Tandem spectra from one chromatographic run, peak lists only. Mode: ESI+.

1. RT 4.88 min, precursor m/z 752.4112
above 50% of base peak	245.111
15-50%	508.314,409.244,441.232,312.190,508.358
4-15%	752.412,246.118,480.321,294.180,407.264,554.328,199.109,171.110,169.133,298.176,490.300,313.197,509.319,411.258,525.255,310.210,200.104,442.231
below 4%	481.316,110.071,441.293,410.246,128.082,469.790,282.220,316.191,734.723,460.985,670.575,183.145

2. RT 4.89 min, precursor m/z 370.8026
above 50% of base peak	201.122
15-50%	212.102
4-15%	134.046,202.124,141.103,183.114,361.133,116.032,156.102,184.104,115.087,297.121,166.083,352.122,360.124,167.088,311.115,346.128
below 4%	361.159,245.123,355.060,227.065,310.171,258.049,229.116,266.998,280.790,353.655,199.067,359.149

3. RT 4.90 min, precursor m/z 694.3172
above 50% of base peak	566.739,567.250,157.102
15-50%	517.761,156.074,616.269,256.164,567.771,694.325,166.085,228.165,672.860,518.285,567.736,616.767,616.387,121.079
4-15%	691.844,645.829,554.937,556.131,508.754,129.103,617.339,646.331,539.078,567.826,167.083,613.635,404.181,505.244,583.914,672.805,594.479,671.295,686.313

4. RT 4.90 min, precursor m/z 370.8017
above 50% of base peak	201.124
15-50%	212.103,134.045
4-15%	184.106,202.126,156.102,102.055,141.102,116.033,361.138,167.083,355.071,115.086,245.071,311.105,211.142
below 4%	183.152,229.114,346.128,366.126,183.116,353.152,213.108,297.119,352.127,166.094,296.117,285.013

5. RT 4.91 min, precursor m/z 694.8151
above 50% of base peak	567.234,566.745,157.095
15-50%	518.245,567.735,256.173,145.061,616.759,685.818,673.416,673.817
4-15%	626.182,564.739,495.422,521.472,213.152,569.057,369.183,616.285,523.818,574.383,567.331,520.060,475.194,617.363,567.784,588.567,510.194,147.080,234.151,618.808,653.134,317.064,547.104,517.768,648.115

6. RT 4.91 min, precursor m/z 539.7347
above 50% of base peak	201.126,427.252,211.144,425.685
15-50%	183.150,426.187,426.678,213.129,229.120,330.199,460.096,339.167,492.739,202.125,141.102
4-15%	155.150,245.069,432.027,520.121,487.791,361.724,156.079,417.694,421.300,362.131,102.054,428.257,465.763,490.186,532.287,104.048,421.389,431.020,418.701,423.995,454.043

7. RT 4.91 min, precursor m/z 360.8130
above 50% of base peak	201.121,212.104
15-50%	245.115,286.180,183.148,141.102
4-15%	195.074,116.069,120.085,217.137,229.117,134.046,336.144,270.027,185.085,287.176,316.893,337.871,213.103,261.132,297.799,115.084,161.137,324.955,287.902,312.886,317.696,156.074,169.128,304.163,294.832,107.082,315.663,326.955,181.019,342.797

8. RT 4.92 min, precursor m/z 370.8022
above 50% of base peak	201.124
15-50%	134.045,212.104,156.101,355.071
4-15%	184.107,167.079,116.035,202.127,102.056,116.069,141.106,115.086,297.111,267.003,285.005,166.090,366.129,360.127,353.142,167.100,199.075,336.181,143.123,124.036,139.087,142.104,343.115,311.110,352.132,369.175,100.082,353.690

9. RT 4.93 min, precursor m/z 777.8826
above 50% of base peak	777.880
15-50%	324.234,567.240,721.851,310.208,423.290,423.312,567.787,566.740,567.274,655.355,424.289,555.318
4-15%	628.325,311.224,490.328,545.240,211.144,395.308,616.279,728.928,384.210,584.480,396.307,729.894,620.024,625.818,474.768,650.141,653.480,660.901,653.597,716.740,665.422,437.244,297.231

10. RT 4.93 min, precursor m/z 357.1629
above 50% of base peak	120.080
15-50%	127.086,250.154,116.080,121.083
4-15%	247.017,103.056,143.970,219.037,138.055,110.072,241.129,226.036,227.103,167.023,209.083,308.051,104.056,247.851,102.072,226.134,349.156,209.902,213.172,152.037,259.086,129.113,162.122,276.769,325.193,98.027,146.128,157.123,161.078,169.136,243.811

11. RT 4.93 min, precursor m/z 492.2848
above 50% of base peak	227.102,344.179,199.107,233.128,120.081
15-50%	229.116,217.133,245.128,136.076,211.143,183.150,261.121,345.187,281.151,378.204
4-15%	183.110,372.215,247.129,326.200,228.105,326.170,230.130,129.099,262.133,200.109,337.198,357.223,102.061,374.174,235.135,121.088,116.076,371.040,346.191,110.072,113.068

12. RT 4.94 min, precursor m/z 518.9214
above 50% of base peak	518.926
15-50%	481.236,486.276,481.565,486.935,211.139,183.152,481.904,448.910,310.209,156.076
4-15%	244.087,423.307,457.084,281.051,454.654,407.256,324.230,223.059,486.339,437.525,299.066,445.783,465.752,185.166,516.726,420.742,149.039,213.158,486.662,441.960

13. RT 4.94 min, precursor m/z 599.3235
above 50% of base peak	445.230,181.093
15-50%	442.241,294.174,467.274,247.122,476.260,199.111,446.236,282.145,546.289,368.203,427.223,272.130
4-15%	377.210,153.100,547.286,171.109,447.224,377.724,248.137,416.731,467.756,348.189,211.144,509.792,403.721,300.171,204.107,417.252,378.211,599.332,520.551,270.155,500.315,583.688

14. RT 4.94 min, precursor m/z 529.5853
above 50% of base peak	243.136,201.122,215.140,422.245
15-50%	212.100,229.116,356.218,263.087,134.045,407.151,529.587,517.758,244.130,389.130,256.095,360.181,455.292,245.078,407.197,102.055,274.100,212.121,415.242
4-15%	185.165,245.124,440.212,497.262,518.253,519.253,396.667,360.213,412.218,217.084,499.258,199.076,440.252

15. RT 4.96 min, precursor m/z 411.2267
above 50% of base peak	201.126,110.071,365.191,116.068,102.053,366.204
15-50%	251.151,223.154,200.141,229.116,229.158,343.163,111.074,357.183,212.103,261.135,156.099
4-15%	381.881,138.070,405.828,120.089,197.140,320.182,350.876,116.087,330.141,300.127,244.093,244.125,362.002,303.087,141.108,340.208,347.207,392.249,202.134

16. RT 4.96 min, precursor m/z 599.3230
above 50% of base peak	445.232,442.240
15-50%	199.107,247.128,181.096,377.209,467.254,294.179,446.230,467.752,524.320,476.275,348.195,509.801
4-15%	300.154,377.708,326.696,282.166,473.238,523.803,368.733,442.286,312.197,454.252,272.137,368.218,416.739,492.292,471.691,427.290,447.228,453.264,587.878,427.228,181.118,555.125

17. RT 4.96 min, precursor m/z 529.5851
above 50% of base peak	243.137,215.137
15-50%	134.043,201.125,517.740,407.136,518.235,356.239,389.190,360.193,229.127,356.216,263.083,213.161,116.067,245.097,216.146,212.109,244.150
4-15%	102.057,427.277,422.231,529.592,339.159,350.112,394.249,461.732,156.071,185.158,455.271,489.538,342.198,479.270,408.153,425.254,472.340

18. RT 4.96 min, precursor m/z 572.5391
above 50% of base peak	539.874,540.221,228.138
15-50%	572.536,134.045,544.171,533.920,479.209,183.111,470.159,524.705,526.721,566.849
4-15%	517.850,569.342,454.196,487.849,534.877,425.261,506.250,531.576,542.653,540.527,343.183,435.758,540.904,547.609,567.746,341.210,458.468,484.760,492.765,372.196,464.036,498.883,515.349

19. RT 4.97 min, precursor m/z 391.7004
above 50% of base peak	226.153,217.134,104.054,129.101
15-50%	310.178,227.157,318.168,311.172,245.111,246.133,149.028,165.058,136.073,326.193,106.043,208.098,223.065,265.080,349.664,218.131,328.176,356.250,270.166,120.087,313.978,329.179,349.759,347.204,305.981,343.184,263.140,253.264,271.073,334.184,181.091,236.149

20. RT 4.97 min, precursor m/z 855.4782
above 50% of base peak	445.233,411.259,312.188
15-50%	855.483,199.104,413.235,348.183,294.181,412.258,446.238,546.295,393.244,546.269,197.128,169.137,546.335,547.281
4-15%	412.294,310.208,756.405,215.135,383.259,171.118,247.138,722.456,395.221,294.228,349.186,694.444,313.193,416.310,225.137,609.359,394.248,546.391,183.150

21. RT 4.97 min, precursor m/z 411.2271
above 50% of base peak	201.123,110.071,365.196,251.149
15-50%	229.118,116.069,366.209,347.179,223.153,343.164,244.092,229.148
4-15%	252.148,202.124,357.176,297.154,155.089,364.231,224.159,102.055,120.086,365.269,283.175,167.088,111.077,393.194,215.139,245.100,317.800,166.060,213.140,169.097,367.204,183.115,200.142,348.165

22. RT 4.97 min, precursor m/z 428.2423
above 50% of base peak	134.044,185.119
15-50%	197.131,411.252,312.194,294.177,116.033,183.147,211.143,187.145,203.132,428.242,134.065,310.204,296.179,313.212,116.067,412.257,338.210,169.132,305.183
4-15%	412.295,294.241,312.228,184.106,198.132,247.127,282.764,284.192,421.672,149.041,197.161,410.244,112.042,241.162,353.719

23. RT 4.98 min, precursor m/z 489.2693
above 50% of base peak	428.257,344.183
15-50%	169.130,374.198,369.228,245.126,338.133,261.119,369.747,116.068,409.211,229.116,197.127,227.101,229.159,489.272,378.205,231.099,437.188,233.126,378.248,213.084
4-15%	345.186,375.196,326.200,392.226,246.113,429.265,375.763,217.128,330.158,371.247,428.470,341.166,437.241,439.200

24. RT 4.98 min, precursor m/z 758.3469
above 50% of base peak	159.090,398.182
15-50%	101.072,229.155,645.320,513.225,184.105,228.146,399.166,294.118,367.249,626.306,644.296,167.081,294.149,199.083,344.145,514.218,130.067,195.089,537.190,361.181,428.222,226.081,514.273,496.177,129.101
4-15%	381.145,212.135,531.229,478.161,494.806,245.123,245.094,339.146,390.104

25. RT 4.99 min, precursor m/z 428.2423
above 50% of base peak	134.043,411.263,312.192
15-50%	197.127,211.145,294.178,169.131,183.146,412.265,116.039,255.153,282.146,247.130,313.191,282.183,268.161,296.170,213.125,199.098,120.081,331.189,171.114,312.233,185.112,367.243
4-15%	291.185,393.257,241.165,252.138,139.111,129.105,413.268,308.189,300.149,282.690,135.048

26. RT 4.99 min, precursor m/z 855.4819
above 50% of base peak	445.231,411.260
15-50%	855.481,312.193,546.280,197.129,199.110,446.234,383.260
4-15%	169.130,211.143,310.213,294.183,393.250,412.266,756.424,547.284,367.235,247.126,311.210,722.444,215.131,183.148,413.251,446.289,609.370,171.113,591.343,757.430,427.215,445.331,447.235,394.253,187.144,292.198,395.233

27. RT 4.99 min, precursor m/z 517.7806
above 50% of base peak	485.284,169.134
15-50%	397.742,197.131,516.239,409.209,338.136,486.284,437.200,398.248,396.199,428.276
4-15%	310.220,438.228,438.200,211.142,481.261,376.187,232.137,258.156,170.136,484.268,198.125,294.193,396.687,102.052,339.238,127.086,508.218,410.216,183.154,261.122,175.122,398.747,367.234,374.207

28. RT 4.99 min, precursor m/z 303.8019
above 50% of base peak	281.127
15-50%	183.155,259.139
4-15%	275.076,97.970,217.867,247.109,272.132,275.171,143.099,231.005,102.058,240.029,235.892,273.130,235.136,215.086,163.145,206.909,133.102,260.099,261.978,258.912,273.110,154.947,277.000

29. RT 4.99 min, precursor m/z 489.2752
above 50% of base peak	428.258,369.235,169.133,338.131,369.733
15-50%	245.122,344.185,437.209,409.205,197.124,227.103,261.124,370.237,120.082,170.132,213.089,217.132,213.120,241.083,374.188,429.263
4-15%	195.075,233.130,345.178,110.070,438.192,183.141,409.257,372.239,136.071,231.105,354.230,439.213,378.203,229.117,175.114

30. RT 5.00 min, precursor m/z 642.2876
above 50% of base peak	216.097,304.114,473.227,217.080,101.070,234.110
15-50%	321.147,489.222,106.047,261.126,473.730,102.053,507.718,525.254,516.740,199.071,425.231,408.699,625.265,489.266,566.800,120.088,340.153,326.174,198.093,257.075,213.089,525.728,235.110,286.099,358.142,633.272,233.126,459.222,136.077
4-15%	360.175

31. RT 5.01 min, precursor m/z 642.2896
above 50% of base peak	216.100,304.115,217.083,234.108,102.056,101.071
15-50%	489.232,473.220,425.222,105.069,199.070,408.701,106.050,473.716,516.731,321.142,526.257,286.098,170.095,303.124,482.228,360.186,624.775,525.742,305.115,327.132,633.777,418.203,340.138,633.327,417.707,409.190
4-15%	233.126,130.052,475.208,510.232

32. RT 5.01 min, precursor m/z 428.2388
above 50% of base peak	312.195,411.257,203.124,211.150,183.148
15-50%	134.041,181.098,197.128,247.129,213.123,169.133,308.206,185.117,294.186,120.082,282.169,116.068,383.261,360.141,412.282,313.213,281.116,300.177,310.213,358.144,377.650,393.276,187.136,110.070,382.270,298.185,412.257,171.114,334.179,409.259,229.124

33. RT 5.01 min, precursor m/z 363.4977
above 50% of base peak	283.807
15-50%	284.138,270.100,116.068,102.058,357.831,195.078,320.811,201.117,169.132,227.114,283.139
4-15%	269.142,255.118,284.810,283.890,213.115,305.138,167.080,282.812,286.121,327.143,197.123,331.208,295.150,319.146,178.057

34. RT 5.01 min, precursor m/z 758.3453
above 50% of base peak	159.091,398.180,513.221,212.101,184.108
15-50%	246.140,644.297,399.171,381.151,229.120,244.097,101.071,322.119,229.155,228.132,399.218,284.143,251.119,382.153,530.226,380.164,608.214,361.175,514.209,624.253,132.078,302.111,528.240
4-15%	437.141,527.229,641.272,130.067,294.121,195.093,430.136,454.178

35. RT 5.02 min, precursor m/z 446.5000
above 50% of base peak	136.076
15-50%	106.052,217.081
4-15%	120.079,147.045,199.079,233.125,169.131,440.822,429.087,429.817,304.109,359.028,435.496,326.166,101.072,392.141,355.792,435.175,381.094,116.068,380.464,261.146,434.181
below 4%	428.186,137.078,286.124

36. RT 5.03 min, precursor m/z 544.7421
above 50% of base peak	544.744
15-50%	424.704
4-15%	425.204,536.232,425.708
below 4%	507.221,485.281,116.069,535.756,428.267,376.173,431.223,480.915,502.235,507.725,537.232,213.120,155.083,426.206,459.740,130.056,526.728,522.761,508.226,527.221,493.784,120.081,415.717,536.288,318.140,485.341,508.157,101.074,424.813,448.911,460.409

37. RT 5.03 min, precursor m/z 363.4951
above 50% of base peak	283.805,320.813,169.131,284.138
15-50%	167.080,327.146,213.087,321.139,197.128,102.054,270.102,352.251
4-15%	296.174,195.092,252.967,302.145,319.142,305.769,201.128,283.164,285.014,320.867,310.219,283.139,273.110,241.083,282.806

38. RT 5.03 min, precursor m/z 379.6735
above 50% of base peak	301.126,282.129,159.091,322.127
15-50%	184.111,280.126,212.103,195.076,229.119,118.086,229.152,196.081,129.098,302.120,294.120,167.076,256.138,116.066,238.992,364.077,175.068,153.064,300.132,310.121,339.145,187.066,314.129,185.172,226.117,256.979,100.088,125.074,215.138,131.069,286.130,294.185

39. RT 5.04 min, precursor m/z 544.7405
above 50% of base peak	544.744
15-50%	424.711
4-15%	425.206,536.242,535.763,197.124,485.294,536.738,507.238,507.731
below 4%	425.717,424.220,428.259,526.729,366.172,527.225,183.151,501.208,537.268,450.053,215.121,426.697,522.258,537.244,487.819,423.708,208.117,217.129,345.361,376.188,516.271,535.815,354.196,478.293,499.236,169.134

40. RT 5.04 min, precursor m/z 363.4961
above 50% of base peak	283.808,320.812
15-50%	169.137,195.075,284.144,327.145,283.139,213.081,282.804,241.077,129.103,270.099,295.150,201.130
4-15%	268.801,197.123,248.108,182.103,268.139,294.121,321.160,102.058,115.961,289.128,325.653,342.138,285.006

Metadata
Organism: Penicillium solitum
Mass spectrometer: compact
Preparation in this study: Cultures grown on Cheese Curd Agar, extracted with acetonitrile, analysed by LC-MS/MS on a Bruker compact instrument.
Run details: medium: Cheese Curd Agar; method: LC-MS/MS, Bruker compact; extract: acetonitrile; genotype: wild type
Study: 20200304 WT laeA P.solitum extracts
